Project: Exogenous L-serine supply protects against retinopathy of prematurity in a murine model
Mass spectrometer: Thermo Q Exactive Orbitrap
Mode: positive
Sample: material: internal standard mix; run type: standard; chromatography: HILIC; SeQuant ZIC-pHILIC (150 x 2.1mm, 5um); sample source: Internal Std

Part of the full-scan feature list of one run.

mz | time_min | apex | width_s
87.0445 | 0.16 | 5.9e4 | 9
206.0660 | 0.16 | 3.5e4 | 34
151.0959 | 0.16 | 2.0e4 | 13
142.1224 | 0.16 | 1.8e4 | 117
181.1216 | 0.16 | 1.5e4 | 7
371.1615 | 0.16 | 1.4e4 | 14
326.8427 | 0.16 | 1.4e4 | 7
150.0908 | 0.16 | 1.3e4 | 11
184.1115 | 0.16 | 1.2e4 | 161
232.1688 | 0.16 | 8.3e3 | 7
158.1898 | 0.16 | 7.7e3 | 9
79.0217 | 0.16 | 7.5e3 | 9
98.0967 | 0.16 | 7.5e3 | 21
200.2001 | 0.16 | 6.6e3 | 22
213.1476 | 0.16 | 6.5e3 | 11
387.1354 | 0.16 | 6.4e3 | 9
373.1199 | 0.16 | 6.1e3 | 11
228.2315 | 0.19 | 5.9e4 | 49
167.1061 | 0.19 | 3.8e4 | 10
192.8871 | 0.19 | 3.5e4 | 11
74.0856 | 0.19 | 2.7e4 | 7
174.1272 | 0.19 | 2.5e4 | 29
139.0176 | 0.19 | 2.0e4 | 73
185.1166 | 0.19 | 1.6e4 | 13
114.0446 | 0.19 | 1.3e4 | 7
123.0803 | 0.19 | 1.3e4 | 17
385.1773 | 0.19 | 1.3e4 | 19
354.1654 | 0.19 | 1.2e4 | 7
139.0750 | 0.19 | 1.1e4 | 11
109.0649 | 0.19 | 9.3e3 | 13
121.1011 | 0.19 | 9.1e3 | 34
193.1428 | 0.19 | 8.0e3 | 35
196.8836 | 0.19 | 7.5e3 | 7
225.1953 | 0.19 | 7.2e3 | 48
95.0243 | 0.19 | 6.4e3 | 10
194.8853 | 0.21 | 3.2e4 | 10
356.2896 | 0.21 | 2.9e4 | 13
320.2421 | 0.21 | 1.2e4 | 30
153.0905 | 0.21 | 1.2e4 | 34
195.1373 | 0.21 | 1.1e4 | 14
173.0802 | 0.21 | 9.8e3 | 13
107.0857 | 0.21 | 9.8e3 | 92
105.0701 | 0.21 | 9.3e3 | 77
124.1119 | 0.21 | 7.8e3 | 26
343.1304 | 0.21 | 7.8e3 | 23
538.1609 | 0.21 | 7.3e3 | 13
172.1326 | 0.21 | 6.4e3 | 27
679.5970 | 0.21 | 6.3e3 | 31
123.1167 | 0.21 | 6.3e3 | 26
105.9534 | 0.24 | 5.2e4 | 10
303.2156 | 0.24 | 3.7e4 | 48
120.0475 | 0.24 | 1.3e4 | 122
206.0241 | 0.24 | 1.1e4 | 76
73.0653 | 0.24 | 1.0e4 | 43
114.1133 | 0.24 | 9.5e3 | 47
185.1530 | 0.24 | 9.5e3 | 21
133.0758 | 0.24 | 8.6e3 | 160
125.0960 | 0.24 | 8.3e3 | 25
157.0855 | 0.24 | 6.5e3 | 17
97.0651 | 0.26 | 1.6e4 | 29
101.0600 | 0.26 | 1.5e4 | 59
357.1459 | 0.26 | 1.5e4 | 13
111.0805 | 0.26 | 1.3e4 | 22
115.0754 | 0.26 | 1.1e4 | 40
83.0496 | 0.26 | 9.2e3 | 83
348.2450 | 0.26 | 7.7e3 | 25
141.0906 | 0.26 | 6.8e3 | 32
365.2717 | 0.26 | 6.8e3 | 10
179.1061 | 0.26 | 6.8e3 | 45
227.1998 | 0.26 | 6.4e3 | 14
159.1568 | 0.26 | 6.2e3 | 25
229.1427 | 0.28 | 1.0e4 | 40
151.1113 | 0.28 | 6.4e3 | 27
273.0599 | 0.31 | 9.7e3 | 32
164.1358 | 0.31 | 9.3e3 | 116
215.1569 | 0.31 | 9.2e3 | 61
139.1114 | 0.31 | 8.0e3 | 25
304.2190 | 0.31 | 8.0e3 | 36
279.1006 | 0.31 | 6.7e3 | 110
200.0578 | 0.31 | 6.2e3 | 13
282.2207 | 0.31 | 6.1e3 | 18
217.1063 | 0.33 | 1.4e4 | 64
213.1590 | 0.33 | 1.4e4 | 104
350.0771 | 0.33 | 6.9e3 | 17
93.0702 | 0.33 | 6.7e3 | 24
105.9536 | 0.37 | 4.9e4 | 8
127.0752 | 0.37 | 8.6e3 | 61
292.0740 | 0.39 | 7.2e3 | 19
214.2522 | 0.39 | 7.1e3 | 34
282.0469 | 0.42 | 7.8e3 | 101
114.1278 | 0.44 | 2.9e4 | 10
103.1232 | 0.44 | 8.0e3 | 130
198.1845 | 0.44 | 6.3e3 | 27
171.0995 | 0.44 | 6.2e3 | 40
365.0474 | 0.46 | 1.5e4 | 114
129.0544 | 0.46 | 7.4e3 | 44
157.1695 | 0.48 | 1.6e4 | 162
304.2472 | 0.48 | 1.0e4 | 28
415.2105 | 0.48 | 6.5e3 | 22
420.3180 | 0.50 | 8.3e3 | 28
